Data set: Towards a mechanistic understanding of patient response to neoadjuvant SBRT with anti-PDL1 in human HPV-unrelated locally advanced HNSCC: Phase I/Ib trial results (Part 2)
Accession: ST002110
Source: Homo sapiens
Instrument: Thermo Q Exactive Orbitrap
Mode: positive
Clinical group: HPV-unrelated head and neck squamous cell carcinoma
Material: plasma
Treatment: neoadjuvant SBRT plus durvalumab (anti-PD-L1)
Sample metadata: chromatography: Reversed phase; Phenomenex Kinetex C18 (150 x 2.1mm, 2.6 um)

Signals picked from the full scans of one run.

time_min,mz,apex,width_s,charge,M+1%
3.62,857.586,1.6e3,2,-,-
3.62,184.069,1.5e3,4,-,-
3.62,239.149,1.4e3,3,-,-
3.63,536.165,2.9e4,6,-,-
3.63,171.149,2.7e4,58,-,-
3.63,557.094,1.5e4,5,-,-
3.63,559.092,5.6e3,5,1,44
3.63,494.324,3.8e3,3,-,-
3.63,129.066,2.8e3,7,-,-
3.63,742.570,2.2e3,9,-,-
3.63,795.606,2.0e3,6,-,-
3.63,548.360,1.6e3,5,-,-
3.64,217.979,5.0e3,12,-,-
3.64,612.182,4.5e3,8,-,-
3.64,792.551,2.9e3,4,-,-
3.64,754.535,2.8e3,3,-,-
3.64,569.340,2.3e3,9,-,-
3.64,137.107,2.2e3,9,-,-
3.64,790.619,1.3e3,3,-,-
3.65,176.953,2.7e3,5,-,-
3.65,240.232,2.3e3,4,-,-
3.65,79.021,1.8e3,8,-,-
3.65,224.988,1.7e3,4,-,-
3.66,124.087,3.5e5,49,1,7
3.66,102.091,4.3e4,9,-,-
3.66,105.953,3.7e4,4,-,-
3.66,163.098,1.8e4,4,-,-
3.66,98.071,1.6e4,3,-,-
3.66,84.044,1.5e4,14,-,-
3.66,122.071,1.5e4,3,-,-
3.66,138.066,1.4e4,3,-,-
3.66,136.087,1.3e4,4,-,-
3.66,215.983,9.4e3,10,-,-
3.66,110.071,8.5e3,4,-,-
3.66,120.055,7.8e3,3,-,-
3.66,85.076,7.6e3,4,-,-
3.66,109.076,5.7e3,4,-,-
3.66,141.102,5.1e3,10,-,-
3.66,127.086,4.5e3,7,-,-
3.66,123.092,4.4e3,10,-,-
3.66,783.068,3.0e3,4,-,-
3.66,750.542,2.9e3,10,-,-
3.66,809.082,2.9e3,6,-,-
3.66,771.069,2.6e3,8,2,79
3.66,268.263,2.6e3,6,-,-
3.66,143.981,2.5e3,22,-,-
3.66,748.527,2.5e3,9,-,-
3.66,172.103,2.3e3,7,-,-
3.66,746.508,2.3e3,4,-,-
3.66,126.102,2.2e3,5,-,-
3.66,184.112,2.2e3,8,-,-
3.66,735.571,1.9e3,5,-,-
3.66,213.142,1.9e3,5,-,-
3.66,94.052,1.9e3,4,-,-
3.66,364.357,1.9e3,7,-,-
3.66,180.096,1.8e3,5,-,-
3.66,429.318,1.7e3,3,-,-
3.66,157.988,1.7e3,3,-,-
3.66,457.349,1.6e3,5,-,-
3.66,778.571,1.6e3,6,-,-
3.66,180.138,1.5e3,6,-,-
3.66,93.057,1.3e3,5,-,-
3.67,118.086,4.7e4,13,-,-
3.67,281.164,1.2e4,18,-,-
3.67,122.924,7.9e3,3,-,-
3.67,139.915,6.9e3,4,-,-
3.67,112.896,6.3e3,7,-,-
3.67,359.240,5.2e3,9,-,-
3.67,795.067,3.5e3,11,-,-
3.67,111.522,3.1e3,4,-,-
3.67,818.565,2.7e3,5,-,-
3.67,132.035,2.7e3,6,-,-
3.67,790.536,1.9e3,5,-,-
3.67,81.045,8.9e4,4,-,-
3.67,140.082,4.2e4,3,-,-
3.67,99.055,3.3e4,3,-,-
3.67,100.063,2.1e4,3,-,-
3.67,71.060,1.1e4,3,-,-
3.67,96.055,6.2e3,3,-,-
3.68,543.324,4.3e3,11,-,-
3.68,245.099,2.6e3,9,-,-
3.68,772.524,2.4e3,9,-,-
3.68,483.327,2.3e3,7,-,-
3.68,841.514,2.0e3,4,-,-
3.68,144.138,1.7e3,9,-,-
3.68,226.159,1.7e3,5,-,-
3.68,107.997,1.4e3,4,-,-
3.69,82.945,9.3e4,4,-,-
3.69,88.112,7.3e4,5,-,-
3.69,88.068,1.3e4,7,-,-
3.69,104.024,1.7e3,5,-,-
3.70,482.404,1.8e3,4,-,-
3.71,299.138,7.0e3,3,-,-
3.71,840.519,5.5e3,5,-,-
3.71,73.076,1.6e3,4,-,-
3.72,89.068,1.9e5,8,1,3
3.72,121.974,1.3e5,7,1,2
3.72,585.270,6.4e4,3,1,34
3.72,138.906,3.1e4,5,-,-
3.72,629.234,2.2e4,3,1,35
